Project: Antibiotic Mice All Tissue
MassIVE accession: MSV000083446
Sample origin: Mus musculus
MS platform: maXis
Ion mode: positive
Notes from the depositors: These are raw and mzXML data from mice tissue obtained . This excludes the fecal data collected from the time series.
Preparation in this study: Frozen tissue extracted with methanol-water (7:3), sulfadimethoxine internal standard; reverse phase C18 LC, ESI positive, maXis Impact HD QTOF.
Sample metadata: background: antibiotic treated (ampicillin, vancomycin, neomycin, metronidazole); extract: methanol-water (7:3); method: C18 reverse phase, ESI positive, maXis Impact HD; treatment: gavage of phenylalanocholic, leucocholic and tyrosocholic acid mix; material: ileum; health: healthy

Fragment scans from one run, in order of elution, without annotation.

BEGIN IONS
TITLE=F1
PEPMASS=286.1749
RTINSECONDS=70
84.0458 76
88.0361 58
100.0255 70
110.0722 52
136.0173 126
153.0414 999
154.0262 115
158.0293 44
167.0821 53
180.1058 76
182.0708 59
195.0590 56
205.1633 57
282.1393 45
END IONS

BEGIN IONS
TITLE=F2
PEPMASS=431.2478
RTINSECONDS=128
85.0652 53
101.0767 56
110.0979 433
112.1149 72
130.0912 93
143.1185 57
147.0825 67
152.0806 71
155.1166 120
158.0942 60
161.0900 52
167.0774 66
168.0742 60
171.0842 68
171.1558 65
173.1290 172
175.1072 53
185.0920 184
197.1243 71
209.0623 53
212.1149 49
213.0883 74
215.1367 999
216.1365 96
226.1252 50
230.0805 66
242.0951 52
277.0746 55
END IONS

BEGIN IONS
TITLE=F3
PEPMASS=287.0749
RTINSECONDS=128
84.0473 47
95.0221 89
112.0307 49
112.0522 600
113.0363 45
113.0603 45
114.1053 55
116.0731 45
133.0627 49
136.0633 999
137.0620 130
141.1039 45
147.1215 97
158.0932 98
171.0771 68
174.0681 53
175.1214 52
179.0549 62
188.0486 53
190.0107 57
197.1303 44
214.0891 42
214.1160 45
219.1216 53
227.0984 76
228.0890 60
239.1055 50
285.1460 46
END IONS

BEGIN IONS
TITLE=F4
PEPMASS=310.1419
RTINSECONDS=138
84.0784 50
102.0930 85
110.0328 57
111.0362 53
120.0798 169
130.0893 55
132.0632 51
136.0610 121
145.0660 47
147.1106 73
151.0503 60
152.0195 45
152.0545 129
153.0588 110
159.0726 48
162.0883 63
166.0833 81
171.1105 53
175.1203 45
180.0865 999
193.0623 48
196.1337 52
198.0834 50
207.1100 93
224.0337 67
226.1640 48
272.1424 73
274.1958 50
END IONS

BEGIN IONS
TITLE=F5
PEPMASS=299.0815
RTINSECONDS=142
84.0445 33
97.0293 48
116.0716 24
119.0379 25
130.0904 43
131.0872 18
136.0619 999
137.0493 26
137.0648 58
138.0684 24
147.1170 31
152.0552 101
153.0384 19
153.1048 22
159.1157 19
169.0919 19
176.0606 21
187.1074 198
192.0846 19
195.0420 21
195.1465 22
204.1344 25
219.1103 20
219.1458 19
254.1237 23
255.1109 24
260.1970 20
279.1597 22
END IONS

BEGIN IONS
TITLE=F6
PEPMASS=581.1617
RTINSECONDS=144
94.0659 55
110.0641 81
132.1015 91
134.0790 58
136.0363 74
136.0622 999
137.0524 62
138.0776 55
152.0550 65
170.1088 56
187.1081 57
188.0706 238
189.0743 68
212.0923 54
216.0943 120
225.0709 59
244.1673 53
245.0768 58
261.1429 120
269.1591 53
276.8031 56
299.0834 53
313.1498 62
327.1605 56
331.0900 62
332.0786 108
376.1974 54
450.1149 58
END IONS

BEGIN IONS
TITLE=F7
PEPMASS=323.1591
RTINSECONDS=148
84.0481 88
84.0807 58
96.0391 71
102.0587 70
102.0915 999
110.0762 60
122.0732 66
126.0571 67
127.0610 66
130.0632 96
136.0611 194
141.0639 115
147.0603 58
162.0600 73
172.0420 66
175.0338 56
177.1089 69
186.0530 74
191.0499 62
193.0559 57
193.1017 58
204.0641 206
210.1178 62
232.0485 63
235.0780 60
262.0984 60
265.0930 73
269.0814 67
END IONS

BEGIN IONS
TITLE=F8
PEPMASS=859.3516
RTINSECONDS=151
138.0537 128
145.0454 80
163.0596 467
173.0914 185
186.0783 84
195.0643 63
204.0867 999
205.0868 157
210.0876 61
238.1203 86
274.0922 146
274.1417 129
292.1015 103
293.1014 73
325.1175 90
329.1803 65
339.1166 63
366.1424 231
367.1449 95
454.2237 83
501.2523 104
528.1870 102
529.1897 64
532.2608 117
535.2438 109
690.2396 107
704.3392 455
705.3536 165
END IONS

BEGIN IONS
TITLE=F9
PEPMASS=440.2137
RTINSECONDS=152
86.1000 95
110.0710 296
130.0525 105
136.0617 999
137.0647 85
143.1194 322
147.0803 87
147.1153 120
156.0782 106
159.0767 84
162.1037 94
171.1144 202
175.1176 179
177.0539 182
199.1065 232
216.0905 98
217.1184 403
227.0959 91
235.1199 111
240.0991 101
249.0995 84
258.1084 85
270.1414 90
355.1567 166
356.1380 189
378.1402 91
395.2647 132
396.1501 169
END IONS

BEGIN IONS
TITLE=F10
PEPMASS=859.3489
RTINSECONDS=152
145.0486 210
163.0598 503
168.0645 59
173.0925 370
186.0749 105
204.0858 999
205.0898 110
237.1222 69
274.1379 134
325.1118 160
366.1409 477
367.1351 63
431.2031 99
454.1460 80
454.2097 67
501.2500 74
528.2004 151
532.2675 88
533.2570 64
535.7429 82
622.0394 94
690.2407 142
697.8138 75
704.3575 721
705.3432 243
852.3564 62
857.4109 56
859.3613 79
END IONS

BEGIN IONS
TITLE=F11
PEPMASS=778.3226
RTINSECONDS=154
126.0546 88
138.0567 220
144.0638 72
145.0440 90
163.0578 439
168.0645 224
173.0925 401
186.0749 337
204.0858 999
213.1325 84
228.1359 64
329.1805 78
362.1968 65
366.1383 335
401.2043 140
454.2097 90
501.2635 126
528.1949 235
532.2669 136
556.1546 78
690.2488 73
704.3488 490
705.3408 100
706.3453 85
735.3549 67
736.3487 68
775.3920 210
776.4036 113
END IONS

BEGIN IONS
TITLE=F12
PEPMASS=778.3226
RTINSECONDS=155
144.0758 40
145.0523 71
152.0563 49
163.0588 250
168.0591 40
173.0896 290
174.1002 43
186.0758 90
204.0864 999
205.0886 174
212.0959 35
261.1122 47
274.1367 95
275.1379 46
276.1212 39
288.1179 35
363.1517 45
366.1397 295
367.1316 40
371.0918 37
431.2140 37
501.2589 92
520.2542 46
532.2480 70
532.2681 84
704.3409 258
705.3456 53
775.3992 116
END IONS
